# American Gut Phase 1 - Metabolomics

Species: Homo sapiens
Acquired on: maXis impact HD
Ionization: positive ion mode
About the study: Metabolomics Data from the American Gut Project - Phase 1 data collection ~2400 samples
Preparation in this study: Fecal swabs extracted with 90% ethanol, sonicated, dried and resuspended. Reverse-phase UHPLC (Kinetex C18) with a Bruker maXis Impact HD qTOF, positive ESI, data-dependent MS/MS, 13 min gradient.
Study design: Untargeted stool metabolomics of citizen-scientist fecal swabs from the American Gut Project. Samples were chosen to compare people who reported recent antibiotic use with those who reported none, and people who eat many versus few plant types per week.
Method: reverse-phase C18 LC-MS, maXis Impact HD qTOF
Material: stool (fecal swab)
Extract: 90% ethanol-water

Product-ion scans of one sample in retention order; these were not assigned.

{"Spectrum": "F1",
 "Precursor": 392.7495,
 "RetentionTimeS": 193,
 "peaks": [[80.052, 14], [87.043, 24], [89.058, 100], [90.063, 11], [102.066, 21], [103.037, 27], [103.075, 6], [129.054, 7], [133.085, 93], [134.089, 9], [144.075, 15], [146.094, 22], [147.064, 6], [155.099, 19], [166.087, 22], [175.093, 6], [177.110, 70], [178.112, 5], [188.102, 15], [199.124, 24], [210.100, 5], [221.104, 7], [221.142, 27], [243.150, 13], [327.197, 8], [362.213, 5], [384.234, 22], [391.192, 17]]}

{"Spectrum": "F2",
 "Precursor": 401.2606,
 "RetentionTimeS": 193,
 "peaks": [[80.053, 12], [89.058, 100], [90.061, 16], [103.037, 18], [124.078, 26], [133.085, 98], [147.063, 14], [155.097, 15], [166.089, 37], [177.109, 48], [188.098, 19], [195.093, 17], [199.126, 35], [210.115, 13], [217.101, 16], [221.137, 25], [232.134, 20], [247.275, 13], [254.139, 16], [277.097, 16], [318.193, 12], [362.233, 13], [384.232, 32], [384.739, 14], [394.255, 15], [395.230, 28], [395.727, 14], [399.215, 15]]}

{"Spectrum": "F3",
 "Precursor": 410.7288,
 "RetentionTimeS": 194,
 "peaks": [[80.054, 16], [87.042, 69], [89.059, 100], [103.037, 63], [133.084, 26], [147.066, 21], [155.097, 29], [156.062, 16], [162.054, 18], [166.088, 23], [175.098, 45], [177.109, 45], [188.103, 32], [196.095, 23], [199.126, 17], [210.114, 54], [217.104, 21], [222.139, 21], [235.117, 19], [239.125, 26], [246.126, 21], [251.081, 21], [283.158, 19], [319.043, 21], [357.175, 16], [391.724, 21], [402.209, 27], [409.148, 20]]}

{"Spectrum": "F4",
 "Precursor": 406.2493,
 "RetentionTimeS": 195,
 "peaks": [[80.052, 18], [87.042, 5], [89.058, 97], [90.059, 6], [102.066, 21], [103.037, 4], [124.081, 25], [133.084, 100], [134.089, 4], [142.089, 3], [146.091, 5], [155.098, 34], [164.101, 5], [168.105, 7], [175.094, 4], [177.111, 57], [178.113, 4], [188.103, 4], [190.119, 4], [195.120, 4], [199.123, 15], [210.114, 4], [221.139, 29], [232.125, 5], [265.166, 9], [309.185, 4], [391.237, 3], [395.225, 4]]}

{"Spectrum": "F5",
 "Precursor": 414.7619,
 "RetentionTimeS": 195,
 "peaks": [[80.053, 9], [87.042, 17], [89.058, 98], [90.064, 5], [102.067, 5], [107.070, 9], [124.079, 8], [131.069, 14], [133.084, 100], [134.086, 8], [144.077, 15], [155.098, 34], [166.092, 30], [167.091, 6], [177.111, 58], [188.103, 11], [199.124, 23], [210.117, 8], [221.137, 21], [243.150, 8], [254.147, 5], [265.161, 6], [266.168, 5], [283.177, 7], [406.246, 10], [406.754, 5], [413.209, 48], [413.259, 5]]}

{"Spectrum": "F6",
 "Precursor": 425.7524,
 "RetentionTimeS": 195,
 "peaks": [[80.054, 9], [87.043, 7], [89.058, 100], [124.078, 10], [131.068, 11], [133.083, 89], [144.075, 33], [155.098, 10], [166.087, 46], [167.069, 7], [177.111, 51], [188.102, 31], [210.115, 23], [221.137, 27], [232.127, 43], [233.069, 9], [254.142, 28], [276.160, 16], [287.176, 7], [309.188, 10], [403.209, 15], [406.249, 22], [406.754, 10], [414.760, 9], [415.728, 7], [417.239, 57], [417.742, 24], [418.248, 13]]}

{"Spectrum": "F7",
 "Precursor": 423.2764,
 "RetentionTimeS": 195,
 "peaks": [[89.058, 100], [133.086, 88], [144.077, 16], [146.095, 12], [166.089, 14], [177.112, 60], [188.100, 45], [199.127, 16], [208.130, 12], [217.098, 10], [221.136, 41], [232.127, 30], [239.145, 12], [240.108, 10], [243.152, 33], [254.139, 18], [262.123, 14], [276.154, 11], [277.098, 19], [391.195, 12], [403.208, 20], [406.257, 49], [406.754, 14], [414.764, 50], [415.264, 13], [417.240, 41], [421.226, 61], [421.722, 18]]}

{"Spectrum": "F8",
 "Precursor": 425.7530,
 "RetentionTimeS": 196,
 "peaks": [[87.042, 12], [89.058, 100], [133.084, 78], [144.076, 33], [155.097, 7], [166.088, 54], [175.094, 7], [177.109, 52], [188.102, 53], [191.089, 8], [199.127, 8], [210.117, 36], [217.109, 8], [221.137, 21], [232.129, 22], [243.151, 17], [254.138, 9], [265.165, 8], [283.172, 10], [353.215, 8], [395.227, 8], [406.247, 31], [406.752, 12], [415.255, 11], [417.242, 59], [417.739, 21], [418.242, 18], [424.224, 9]]}

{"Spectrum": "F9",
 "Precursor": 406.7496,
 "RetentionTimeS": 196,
 "peaks": [[80.053, 11], [87.042, 14], [89.057, 87], [90.062, 4], [102.065, 14], [103.040, 4], [103.073, 6], [107.069, 12], [109.056, 4], [133.085, 100], [134.087, 5], [146.092, 10], [155.101, 29], [164.103, 5], [168.109, 4], [175.097, 14], [177.111, 61], [178.117, 4], [191.081, 5], [197.075, 4], [199.126, 9], [221.137, 21], [255.148, 5], [357.959, 4], [358.103, 4], [362.942, 4], [384.474, 5], [405.246, 8]]}

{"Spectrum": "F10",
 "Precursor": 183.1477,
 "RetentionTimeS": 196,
 "peaks": [[83.064, 5], [93.031, 4], [97.967, 4], [109.100, 4], [125.063, 4], [129.022, 3], [141.066, 4], [156.137, 100], [157.141, 12], [159.967, 12], [165.085, 3], [177.978, 4], [183.146, 23]]}

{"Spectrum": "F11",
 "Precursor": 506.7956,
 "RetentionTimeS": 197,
 "peaks": [[89.059, 99], [90.063, 35], [133.084, 100], [144.073, 36], [177.111, 76], [192.975, 32], [206.955, 38], [258.154, 33], [262.131, 32], [305.169, 56], [319.094, 31], [332.944, 31], [335.697, 45], [357.691, 44], [362.082, 35], [432.243, 34], [449.238, 46], [465.741, 34], [476.269, 47], [481.261, 33], [487.793, 52], [489.326, 34], [496.311, 39], [498.289, 77], [498.792, 68], [500.277, 36], [505.224, 46], [505.264, 47]]}

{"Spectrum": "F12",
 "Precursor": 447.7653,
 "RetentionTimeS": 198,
 "peaks": [[80.053, 12], [87.042, 11], [89.058, 81], [133.083, 100], [134.089, 10], [144.068, 11], [155.097, 16], [166.090, 39], [167.088, 11], [175.095, 12], [177.109, 68], [188.101, 49], [189.041, 10], [210.116, 49], [221.136, 29], [232.129, 26], [254.141, 17], [276.147, 15], [277.089, 10], [283.172, 11], [298.171, 13], [428.264, 26], [428.762, 14], [429.270, 10], [437.797, 10], [439.253, 78], [439.755, 22], [440.250, 15]]}

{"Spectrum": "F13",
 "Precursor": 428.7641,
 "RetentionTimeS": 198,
 "peaks": [[80.054, 16], [87.042, 11], [89.058, 100], [102.067, 14], [103.036, 4], [124.079, 14], [131.067, 8], [131.087, 3], [133.085, 65], [146.090, 21], [155.099, 44], [164.105, 5], [168.107, 7], [171.107, 3], [175.093, 5], [177.112, 61], [178.115, 5], [199.124, 17], [203.042, 4], [206.116, 3], [219.131, 4], [221.136, 22], [230.067, 5], [243.154, 8], [250.150, 4], [327.198, 4], [347.023, 4], [418.251, 5]]}

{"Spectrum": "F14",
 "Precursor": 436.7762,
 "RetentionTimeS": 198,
 "peaks": [[87.042, 13], [89.059, 72], [102.066, 9], [103.036, 4], [124.079, 5], [131.067, 6], [133.085, 100], [134.086, 6], [142.089, 4], [144.077, 9], [146.093, 9], [155.097, 12], [166.088, 9], [175.099, 4], [177.111, 55], [178.117, 6], [188.104, 9], [195.122, 4], [199.126, 18], [221.136, 32], [243.150, 18], [254.145, 5], [265.163, 5], [310.194, 6], [428.266, 7], [428.761, 9], [429.259, 4], [435.222, 18]]}

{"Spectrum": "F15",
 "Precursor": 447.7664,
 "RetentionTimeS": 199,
 "peaks": [[89.058, 82], [91.061, 6], [133.084, 100], [134.087, 5], [144.073, 17], [166.086, 38], [177.111, 33], [188.100, 25], [191.084, 6], [199.122, 7], [210.115, 19], [217.108, 9], [221.135, 20], [232.129, 10], [239.118, 7], [243.122, 6], [254.133, 12], [276.155, 10], [285.147, 7], [287.178, 9], [309.189, 8], [327.200, 6], [428.256, 19], [428.764, 6], [436.770, 7], [437.276, 10], [439.254, 70], [439.757, 10]]}

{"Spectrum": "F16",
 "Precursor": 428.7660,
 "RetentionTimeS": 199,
 "peaks": [[80.052, 8], [87.041, 19], [89.058, 94], [94.032, 9], [102.068, 37], [103.037, 18], [111.072, 5], [113.061, 7], [124.079, 27], [132.072, 6], [133.084, 100], [134.088, 15], [135.088, 6], [144.074, 5], [146.094, 9], [155.096, 28], [164.106, 5], [175.093, 14], [177.110, 47], [178.113, 5], [195.092, 6], [199.126, 13], [208.135, 5], [221.135, 31], [243.147, 7], [283.176, 14], [309.180, 8], [316.705, 4]]}

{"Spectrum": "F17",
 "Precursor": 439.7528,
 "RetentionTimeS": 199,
 "peaks": [[80.052, 6], [89.058, 100], [90.062, 8], [102.070, 6], [103.069, 5], [117.999, 5], [124.082, 12], [133.085, 79], [135.093, 5], [144.076, 20], [147.962, 7], [166.089, 26], [168.103, 7], [173.078, 5], [177.112, 11], [188.102, 17], [191.060, 5], [199.123, 13], [210.117, 48], [221.135, 14], [243.123, 5], [251.161, 5], [261.130, 7], [328.180, 5], [349.186, 6], [349.689, 6], [428.770, 9], [437.236, 10]]}

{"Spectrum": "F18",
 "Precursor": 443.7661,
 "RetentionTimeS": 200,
 "peaks": [[87.041, 18], [89.058, 60], [97.088, 9], [103.037, 28], [133.084, 100], [147.065, 15], [166.090, 15], [175.094, 13], [177.111, 29], [191.090, 9], [195.089, 8], [199.127, 25], [207.120, 14], [221.114, 11], [228.127, 13], [229.128, 8], [230.152, 12], [231.940, 8], [235.123, 11], [244.037, 11], [250.137, 8], [252.172, 8], [265.157, 24], [309.192, 18], [393.880, 9], [428.251, 16], [436.771, 20], [442.217, 24]]}

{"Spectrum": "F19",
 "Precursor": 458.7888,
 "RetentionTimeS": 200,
 "peaks": [[80.053, 10], [87.042, 13], [89.058, 100], [90.061, 10], [102.067, 6], [124.078, 4], [133.084, 88], [144.074, 11], [146.089, 5], [155.099, 15], [166.089, 10], [175.095, 7], [177.112, 81], [188.100, 23], [199.124, 25], [210.115, 8], [219.121, 6], [221.135, 47], [232.128, 6], [243.151, 25], [265.163, 7], [309.190, 6], [327.197, 6], [353.218, 9], [437.248, 6], [450.279, 12], [456.752, 4], [457.234, 61]]}

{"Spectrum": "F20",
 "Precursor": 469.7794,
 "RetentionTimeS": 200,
 "peaks": [[89.058, 100], [133.084, 73], [144.077, 15], [166.086, 16], [175.100, 5], [177.110, 58], [188.101, 25], [199.125, 13], [207.054, 6], [210.117, 21], [221.131, 15], [232.128, 19], [233.066, 4], [243.150, 14], [251.086, 8], [254.141, 29], [265.044, 5], [276.157, 9], [284.172, 5], [298.167, 16], [349.186, 5], [419.222, 5], [450.278, 22], [450.777, 9], [458.791, 21], [461.267, 25], [461.763, 19], [462.270, 6]]}

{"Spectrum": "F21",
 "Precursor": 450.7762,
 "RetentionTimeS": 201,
 "peaks": [[80.053, 5], [87.042, 18], [89.058, 100], [90.062, 6], [102.066, 20], [107.069, 7], [111.076, 6], [120.078, 5], [124.080, 17], [131.068, 14], [133.084, 75], [134.089, 9], [146.092, 8], [155.100, 28], [175.095, 7], [177.110, 72], [199.122, 21], [221.109, 5], [221.138, 28], [243.152, 8], [254.156, 6], [283.174, 6], [287.146, 5], [309.187, 6], [376.039, 7], [389.866, 5], [392.848, 5], [449.117, 5]]}

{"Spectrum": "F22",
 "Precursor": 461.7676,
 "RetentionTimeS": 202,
 "peaks": [[80.053, 7], [87.042, 13], [89.058, 100], [102.066, 13], [124.078, 13], [131.065, 7], [133.084, 94], [134.090, 10], [144.078, 21], [155.099, 7], [166.091, 36], [173.081, 7], [175.092, 14], [177.112, 56], [188.099, 16], [199.123, 19], [207.115, 7], [210.115, 17], [221.138, 22], [232.127, 8], [243.151, 15], [244.151, 7], [254.142, 10], [265.168, 16], [268.117, 9], [459.231, 10], [459.271, 12], [461.769, 7]]}

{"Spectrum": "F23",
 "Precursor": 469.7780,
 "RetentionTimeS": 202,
 "peaks": [[87.042, 10], [89.058, 93], [103.039, 19], [131.067, 17], [133.085, 100], [144.075, 20], [166.089, 30], [173.079, 10], [177.113, 40], [188.100, 38], [195.095, 11], [199.110, 8], [210.114, 18], [221.135, 16], [232.128, 24], [239.144, 8], [243.152, 11], [254.140, 23], [261.132, 9], [265.166, 22], [276.155, 17], [450.281, 15], [450.775, 14], [458.789, 25], [459.296, 13], [461.272, 53], [461.768, 18], [468.156, 7]]}

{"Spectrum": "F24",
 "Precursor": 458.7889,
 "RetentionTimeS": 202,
 "peaks": [[87.041, 15], [89.058, 100], [90.060, 12], [103.036, 24], [106.970, 6], [124.081, 16], [133.084, 96], [134.086, 8], [144.074, 21], [147.062, 10], [155.098, 16], [166.090, 14], [177.109, 63], [188.103, 11], [199.122, 12], [221.139, 42], [222.140, 7], [232.125, 9], [233.072, 6], [243.149, 14], [249.899, 7], [265.167, 7], [406.761, 6], [441.276, 7], [450.274, 7], [450.758, 9], [457.235, 17], [458.793, 7]]}

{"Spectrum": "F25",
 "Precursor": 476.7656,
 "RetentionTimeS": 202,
 "peaks": [[87.043, 33], [89.057, 60], [103.037, 48], [124.080, 26], [133.083, 100], [147.112, 19], [163.095, 18], [166.091, 29], [182.083, 16], [203.067, 20], [210.116, 35], [215.104, 21], [217.107, 19], [221.141, 47], [233.071, 19], [265.170, 21], [276.114, 21], [276.156, 21], [283.144, 38], [323.167, 21], [439.252, 21], [457.264, 25], [457.772, 18], [465.785, 24], [468.254, 59], [468.751, 32], [473.784, 19], [476.764, 39]]}

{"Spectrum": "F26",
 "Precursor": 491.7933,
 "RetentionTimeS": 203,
 "peaks": [[87.042, 8], [89.058, 98], [124.079, 11], [133.085, 100], [134.088, 8], [147.066, 8], [166.089, 35], [177.111, 64], [188.099, 20], [199.127, 13], [210.115, 41], [221.135, 11], [232.129, 29], [243.151, 14], [254.143, 20], [265.162, 33], [276.154, 8], [283.172, 9], [298.169, 9], [461.765, 7], [472.284, 11], [472.790, 23], [480.800, 15], [481.303, 14], [483.282, 80], [483.779, 33], [484.288, 11], [490.233, 8]]}

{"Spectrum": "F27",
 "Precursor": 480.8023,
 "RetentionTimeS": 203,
 "peaks": [[87.042, 9], [89.058, 48], [103.073, 9], [124.082, 10], [133.084, 100], [134.089, 10], [144.073, 9], [166.089, 25], [168.099, 7], [175.096, 8], [177.111, 39], [185.044, 6], [188.103, 16], [199.124, 19], [221.137, 50], [241.137, 5], [243.146, 8], [276.152, 6], [276.845, 6], [323.669, 6], [404.109, 5], [450.129, 6], [451.291, 7], [472.293, 9], [472.778, 7], [479.250, 84], [480.799, 9]]}

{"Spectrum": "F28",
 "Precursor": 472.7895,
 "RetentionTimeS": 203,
 "peaks": [[87.041, 11], [89.058, 79], [90.063, 9], [102.066, 9], [103.038, 5], [103.073, 4], [113.057, 4], [124.077, 18], [131.072, 5], [133.084, 100], [134.088, 4], [155.099, 34], [166.089, 8], [168.113, 4], [175.096, 7], [177.110, 59], [190.119, 4], [193.050, 4], [199.125, 29], [210.114, 5], [221.137, 27], [243.152, 15], [283.170, 6], [287.131, 5], [379.805, 3], [459.281, 7], [461.766, 6], [469.863, 3]]}

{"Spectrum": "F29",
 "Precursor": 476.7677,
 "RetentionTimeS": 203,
 "peaks": [[87.040, 23], [89.059, 91], [90.062, 21], [95.046, 13], [102.066, 23], [103.038, 29], [133.084, 100], [146.039, 17], [147.058, 18], [177.056, 14], [177.110, 79], [188.106, 14], [189.113, 15], [191.088, 12], [207.018, 16], [221.134, 37], [239.118, 39], [248.130, 13], [254.143, 29], [290.029, 16], [297.167, 19], [337.157, 16], [393.073, 14], [406.148, 13], [432.855, 14], [465.781, 18], [468.261, 20], [476.774, 33]]}

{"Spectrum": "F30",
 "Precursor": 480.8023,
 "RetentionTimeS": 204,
 "peaks": [[80.051, 5], [87.042, 7], [89.058, 87], [90.062, 8], [107.067, 6], [117.091, 4], [124.077, 10], [131.067, 6], [133.084, 100], [142.085, 5], [144.077, 11], [155.099, 18], [161.118, 6], [166.090, 12], [175.091, 9], [177.110, 55], [188.103, 14], [199.125, 23], [210.115, 17], [221.138, 22], [232.128, 11], [243.151, 14], [265.167, 10], [309.183, 5], [353.218, 7], [472.282, 6], [472.797, 7], [479.248, 23]]}

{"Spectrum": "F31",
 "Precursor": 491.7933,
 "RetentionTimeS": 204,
 "peaks": [[80.052, 8], [89.058, 58], [90.058, 7], [133.084, 100], [134.090, 7], [144.075, 13], [166.089, 38], [173.077, 7], [177.112, 57], [188.103, 33], [197.115, 7], [210.116, 35], [221.135, 11], [232.126, 21], [243.151, 7], [254.139, 20], [265.167, 12], [276.158, 19], [287.146, 8], [298.171, 14], [409.158, 9], [472.291, 20], [472.791, 10], [480.804, 24], [481.304, 10], [483.278, 37], [483.779, 39], [484.286, 15]]}

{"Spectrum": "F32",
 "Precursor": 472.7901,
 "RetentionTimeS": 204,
 "peaks": [[87.046, 5], [89.058, 58], [102.067, 7], [103.046, 4], [103.071, 5], [111.074, 4], [115.006, 3], [124.080, 10], [129.052, 5], [131.066, 7], [133.084, 100], [134.091, 10], [146.091, 6], [155.097, 14], [168.107, 9], [175.096, 8], [177.111, 61], [178.111, 4], [199.123, 23], [210.113, 3], [221.137, 29], [229.142, 4], [239.149, 5], [243.159, 9], [283.180, 7], [348.173, 4], [388.908, 3], [403.688, 4]]}

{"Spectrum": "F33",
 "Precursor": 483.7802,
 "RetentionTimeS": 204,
 "peaks": [[87.043, 9], [89.058, 79], [90.061, 7], [103.036, 6], [117.086, 10], [124.077, 6], [133.084, 100], [134.087, 17], [144.075, 22], [155.098, 7], [166.090, 25], [175.093, 7], [177.111, 65], [188.103, 35], [199.126, 17], [210.115, 33], [221.138, 25], [232.127, 11], [243.151, 12], [254.137, 6], [265.162, 19], [276.150, 7], [327.207, 8], [353.214, 8], [357.223, 7], [472.288, 7], [481.304, 6], [483.777, 12]]}

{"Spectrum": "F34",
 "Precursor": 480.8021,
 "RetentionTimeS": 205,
 "peaks": [[87.042, 20], [89.058, 75], [102.065, 5], [103.036, 15], [124.081, 12], [131.070, 5], [133.085, 100], [135.101, 6], [144.077, 10], [155.096, 21], [166.090, 19], [177.111, 66], [199.125, 19], [206.115, 6], [210.111, 11], [221.138, 28], [232.126, 9], [243.148, 7], [250.148, 5], [265.167, 13], [283.173, 12], [287.186, 8], [353.217, 5], [397.242, 5], [472.291, 6], [472.799, 9], [479.247, 17], [480.808, 6]]}

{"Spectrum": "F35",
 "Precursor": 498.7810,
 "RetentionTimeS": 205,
 "peaks": [[89.057, 100], [103.035, 15], [104.039, 20], [131.066, 15], [133.085, 90], [155.096, 14], [166.091, 20], [177.111, 45], [206.117, 16], [210.025, 21], [219.125, 16], [221.131, 17], [231.056, 14], [232.130, 17], [242.090, 21], [261.137, 28], [305.161, 17], [331.226, 15], [365.152, 14], [423.161, 15], [487.800, 32], [488.290, 30], [490.265, 33], [490.776, 21], [491.273, 21], [495.759, 26], [497.189, 33], [498.784, 32]]}

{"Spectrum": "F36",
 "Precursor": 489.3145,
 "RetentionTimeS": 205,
 "peaks": [[87.042, 33], [89.058, 100], [103.039, 40], [133.083, 88], [134.085, 20], [144.075, 10], [155.094, 15], [163.091, 11], [166.088, 22], [177.111, 51], [188.103, 18], [199.125, 13], [228.131, 10], [235.118, 12], [243.147, 23], [254.136, 12], [276.168, 15], [287.178, 12], [327.189, 10], [354.996, 11], [480.804, 23], [481.262, 11], [481.307, 29], [483.297, 14], [483.772, 13], [486.246, 10], [487.239, 10], [487.267, 18]]}

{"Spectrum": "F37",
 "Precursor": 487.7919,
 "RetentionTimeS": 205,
 "peaks": [[80.053, 12], [89.058, 100], [102.067, 15], [103.036, 25], [124.077, 16], [133.085, 79], [163.098, 21], [166.090, 20], [177.111, 84], [188.100, 17], [191.090, 12], [195.091, 13], [196.074, 10], [199.118, 31], [208.140, 14], [221.141, 30], [241.138, 14], [295.693, 12], [362.220, 9], [437.234, 10], [450.290, 10], [472.290, 15], [480.799, 25], [481.255, 14], [481.299, 13], [481.810, 16], [486.231, 23], [486.259, 16]]}

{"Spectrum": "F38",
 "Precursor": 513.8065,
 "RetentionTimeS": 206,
 "peaks": [[89.058, 55], [102.065, 7], [117.090, 7], [133.084, 100], [134.090, 9], [144.077, 16], [166.089, 64], [177.111, 43], [188.101, 23], [207.051, 9], [210.117, 22], [221.137, 34], [232.128, 43], [254.140, 21], [265.166, 11], [276.159, 24], [309.192, 8], [461.769, 7], [494.304, 12], [494.800, 20], [502.818, 32], [503.319, 23], [503.826, 9], [505.291, 82], [505.797, 31], [506.299, 11], [511.326, 8], [513.803, 63]]}

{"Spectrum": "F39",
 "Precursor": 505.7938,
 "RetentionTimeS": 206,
 "peaks": [[87.041, 14], [89.058, 73], [90.061, 8], [103.038, 6], [117.092, 6], [133.084, 100], [134.086, 9], [144.077, 10], [146.090, 8], [155.100, 8], [166.089, 25], [175.096, 9], [177.110, 66], [178.116, 11], [188.103, 35], [195.125, 5], [199.125, 14], [210.116, 19], [221.140, 27], [232.125, 15], [243.150, 12], [254.141, 9], [283.178, 5], [437.237, 8], [481.268, 6], [494.296, 6], [503.320, 13], [503.828, 6]]}

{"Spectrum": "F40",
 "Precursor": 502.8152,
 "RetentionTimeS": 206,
 "peaks": [[87.042, 8], [89.058, 94], [90.062, 9], [102.068, 9], [124.081, 6], [131.066, 6], [133.085, 100], [144.079, 5], [155.096, 20], [166.091, 15], [177.112, 71], [178.113, 8], [188.103, 8], [195.121, 6], [199.122, 22], [210.117, 9], [221.135, 31], [232.130, 11], [241.133, 7], [243.154, 14], [265.163, 13], [276.152, 5], [309.187, 7], [340.213, 5], [428.265, 5], [472.286, 7], [494.285, 5], [501.267, 27]]}

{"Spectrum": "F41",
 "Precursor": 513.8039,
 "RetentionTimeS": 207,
 "peaks": [[89.058, 99], [103.036, 16], [131.073, 11], [133.083, 100], [134.087, 14], [144.076, 26], [166.088, 29], [175.094, 10], [177.111, 69], [188.103, 46], [199.124, 17], [207.054, 10], [210.115, 55], [213.119, 11], [221.138, 35], [232.128, 30], [254.142, 57], [276.152, 14], [298.174, 13], [309.185, 12], [494.295, 22], [502.810, 34], [503.319, 9], [505.297, 45], [505.792, 42], [506.296, 12], [511.329, 28]]}

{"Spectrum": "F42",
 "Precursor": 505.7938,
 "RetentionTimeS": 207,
 "peaks": [[80.052, 8], [89.057, 65], [90.065, 10], [131.070, 9], [133.084, 100], [144.074, 6], [165.999, 5], [166.089, 37], [176.092, 6], [177.111, 67], [188.102, 18], [191.100, 6], [197.104, 7], [199.125, 13], [207.122, 6], [210.120, 14], [221.137, 30], [223.889, 5], [230.163, 7], [254.140, 8], [265.162, 5], [266.170, 6], [268.109, 5], [283.151, 5], [350.187, 6], [481.262, 6], [494.804, 8], [495.310, 8]]}

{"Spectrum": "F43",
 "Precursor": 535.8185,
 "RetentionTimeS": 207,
 "peaks": [[87.043, 16], [89.058, 91], [133.085, 83], [134.090, 7], [144.075, 23], [166.086, 11], [177.111, 50], [178.113, 16], [188.103, 29], [210.117, 17], [221.137, 26], [232.130, 33], [243.153, 13], [254.141, 19], [265.168, 13], [298.173, 16], [516.315, 30], [516.824, 14], [517.311, 8], [524.832, 29], [525.329, 21], [525.824, 8], [527.301, 76], [527.812, 37], [528.304, 14], [533.340, 16], [533.855, 11], [535.819, 100]]}

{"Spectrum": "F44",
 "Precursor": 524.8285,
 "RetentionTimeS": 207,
 "peaks": [[87.042, 9], [89.058, 25], [90.060, 5], [107.066, 7], [119.085, 4], [133.085, 100], [134.089, 8], [144.076, 10], [155.097, 16], [161.116, 6], [166.088, 13], [177.110, 40], [188.103, 11], [199.124, 16], [205.046, 4], [219.124, 4], [221.140, 12], [243.152, 13], [243.248, 4], [253.120, 4], [254.138, 6], [265.168, 7], [353.220, 6], [502.817, 7], [516.313, 10], [522.772, 5], [523.270, 62], [524.827, 5]]}

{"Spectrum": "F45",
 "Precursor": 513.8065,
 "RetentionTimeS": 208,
 "peaks": [[87.043, 12], [89.058, 67], [103.037, 8], [111.070, 7], [124.080, 15], [131.070, 12], [133.085, 100], [134.087, 6], [155.097, 7], [166.089, 8], [173.074, 6], [177.112, 36], [188.104, 12], [199.126, 23], [210.118, 13], [219.122, 6], [221.136, 26], [230.142, 7], [232.131, 24], [239.140, 5], [243.152, 6], [265.165, 13], [283.173, 6], [441.273, 9], [494.294, 8], [505.281, 6], [505.802, 8], [513.799, 12]]}

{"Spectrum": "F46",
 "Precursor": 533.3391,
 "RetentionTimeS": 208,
 "peaks": [[89.057, 60], [90.060, 14], [102.065, 16], [133.084, 100], [144.075, 18], [155.098, 11], [166.089, 29], [177.109, 44], [188.097, 54], [193.048, 16], [199.122, 14], [210.121, 11], [221.134, 30], [232.128, 24], [243.152, 19], [254.139, 29], [265.171, 12], [353.213, 14], [516.310, 21], [516.821, 21], [524.821, 49], [525.339, 28], [525.826, 16], [527.308, 56], [527.804, 22], [530.773, 13], [531.278, 19], [533.339, 14]]}

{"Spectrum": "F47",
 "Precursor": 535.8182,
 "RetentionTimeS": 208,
 "peaks": [[89.058, 64], [124.079, 9], [131.067, 11], [133.085, 100], [166.088, 14], [177.109, 62], [188.102, 24], [210.119, 14], [221.141, 17], [222.143, 11], [232.131, 50], [252.165, 13], [254.141, 10], [265.167, 11], [283.174, 9], [298.178, 10], [339.714, 9], [437.235, 9], [483.279, 9], [516.317, 12], [516.817, 10], [524.830, 26], [525.334, 24], [527.307, 77], [527.808, 54], [528.306, 23], [533.848, 14], [535.812, 62]]}

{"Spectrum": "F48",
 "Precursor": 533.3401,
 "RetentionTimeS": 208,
 "peaks": [[87.042, 10], [89.059, 64], [131.069, 8], [133.084, 100], [144.079, 8], [164.104, 13], [166.090, 14], [177.115, 26], [188.100, 14], [193.050, 9], [210.115, 18], [221.136, 23], [232.128, 28], [243.149, 7], [254.139, 24], [265.167, 11], [276.149, 7], [397.241, 8], [441.268, 8], [516.306, 9], [524.834, 40], [525.330, 25], [527.307, 27], [527.813, 18], [528.322, 9], [530.268, 11], [531.277, 11], [533.341, 14]]}

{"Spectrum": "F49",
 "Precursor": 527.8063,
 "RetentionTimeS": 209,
 "peaks": [[87.042, 13], [89.058, 88], [107.069, 12], [124.077, 10], [131.066, 11], [133.084, 100], [144.075, 6], [166.088, 27], [175.096, 5], [177.109, 54], [178.033, 5], [188.101, 30], [199.121, 5], [210.115, 21], [219.122, 6], [221.134, 33], [232.129, 11], [239.145, 5], [243.153, 5], [254.142, 21], [265.172, 7], [287.695, 7], [309.185, 5], [327.201, 5], [371.223, 5], [442.265, 6], [503.315, 9], [516.324, 11]]}

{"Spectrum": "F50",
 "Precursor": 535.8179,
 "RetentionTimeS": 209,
 "peaks": [[80.053, 10], [87.042, 18], [89.058, 80], [103.035, 13], [124.079, 19], [131.070, 9], [133.084, 100], [144.077, 23], [166.089, 12], [175.093, 14], [177.111, 48], [188.101, 16], [210.114, 26], [221.139, 27], [232.126, 18], [243.148, 10], [254.139, 18], [261.130, 10], [265.166, 13], [276.152, 16], [298.170, 12], [524.830, 35], [525.332, 20], [527.309, 56], [527.807, 32], [528.314, 15], [533.842, 12], [535.821, 36]]}

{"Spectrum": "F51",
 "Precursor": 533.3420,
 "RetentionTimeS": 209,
 "peaks": [[87.042, 9], [89.058, 77], [103.039, 17], [131.066, 15], [133.084, 100], [177.046, 7], [177.111, 50], [178.106, 8], [184.105, 11], [188.102, 18], [193.041, 8], [199.125, 14], [221.137, 39], [243.149, 25], [251.078, 12], [252.168, 8], [254.138, 24], [274.188, 10], [276.157, 25], [283.137, 10], [309.190, 13], [375.200, 8], [524.832, 40], [525.330, 28], [527.304, 31], [530.272, 11], [531.283, 20], [533.336, 17]]}
